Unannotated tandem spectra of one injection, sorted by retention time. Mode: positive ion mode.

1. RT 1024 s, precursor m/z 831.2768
555.312/121
702.142/163
711.562/414
746.050/401
749.377/181
771.359/1000
772.331/213
773.095/124
787.214/178
800.287/178
801.521/157
811.804/130
812.865/342
813.712/233

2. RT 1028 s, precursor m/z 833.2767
184.151/116
280.922/96
355.128/93
356.227/148
703.341/94
707.453/98
745.498/149
747.725/112
748.571/120
751.292/100
773.392/314
774.392/138
815.479/1000
816.660/401

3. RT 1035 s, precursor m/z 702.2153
106.138/61
107.873/71
120.061/78
133.087/317
159.851/64
164.916/72
184.074/1000
227.201/207
266.186/97
379.976/70
402.336/78
595.337/76

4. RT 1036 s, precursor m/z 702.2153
184.067/163
503.344/183
595.211/94
613.329/54
614.321/56
616.998/88
641.682/109
642.565/106
644.342/77
658.108/70
659.018/64
683.573/114
684.559/521
685.582/1000

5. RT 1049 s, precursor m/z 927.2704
355.111/96
356.143/89
357.054/61
371.176/59
372.123/49
429.137/89
430.061/151
431.112/158
432.207/77
445.085/51
446.134/79
448.183/51
842.602/49
892.122/1000

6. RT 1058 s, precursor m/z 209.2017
83.106/44
112.980/34
121.155/38
124.156/91
135.156/110
139.120/265
149.093/407
151.046/115
153.127/116
163.165/71
166.215/107
167.099/429
182.161/489
191.081/1000

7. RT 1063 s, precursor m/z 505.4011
281.054/83
283.081/116
417.050/84
421.036/59
431.274/46
445.327/191
446.284/85
447.283/156
461.286/56
469.091/74
471.142/42
487.368/391
488.408/232
497.011/1000

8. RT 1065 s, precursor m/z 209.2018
86.119/30
139.165/268
149.118/667
151.069/145
152.145/280
153.175/181
165.172/54
167.170/394
181.046/49
182.202/691
191.034/1000
192.168/133

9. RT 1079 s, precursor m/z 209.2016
100.113/139
124.151/97
135.150/72
138.167/67
139.153/342
149.006/690
151.177/77
152.138/262
153.142/159
163.180/94
167.070/446
182.212/599
191.066/1000
192.205/127

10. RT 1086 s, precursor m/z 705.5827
184.074/1000
185.078/270
186.078/119

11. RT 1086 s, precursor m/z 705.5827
184.023/1000
185.034/298
186.025/99
686.699/42
687.616/119

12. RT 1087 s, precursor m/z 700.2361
149.045/71
207.034/33
223.065/176
225.044/73
267.000/131
281.052/295
285.011/193
297.083/37
299.063/194
341.019/288
355.071/1000
359.030/178
371.103/43
429.090/82

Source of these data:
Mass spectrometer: LTQ Velos ETD
Method: lipidomics LC-MS/MS positive mode
Run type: pooled QC
Title: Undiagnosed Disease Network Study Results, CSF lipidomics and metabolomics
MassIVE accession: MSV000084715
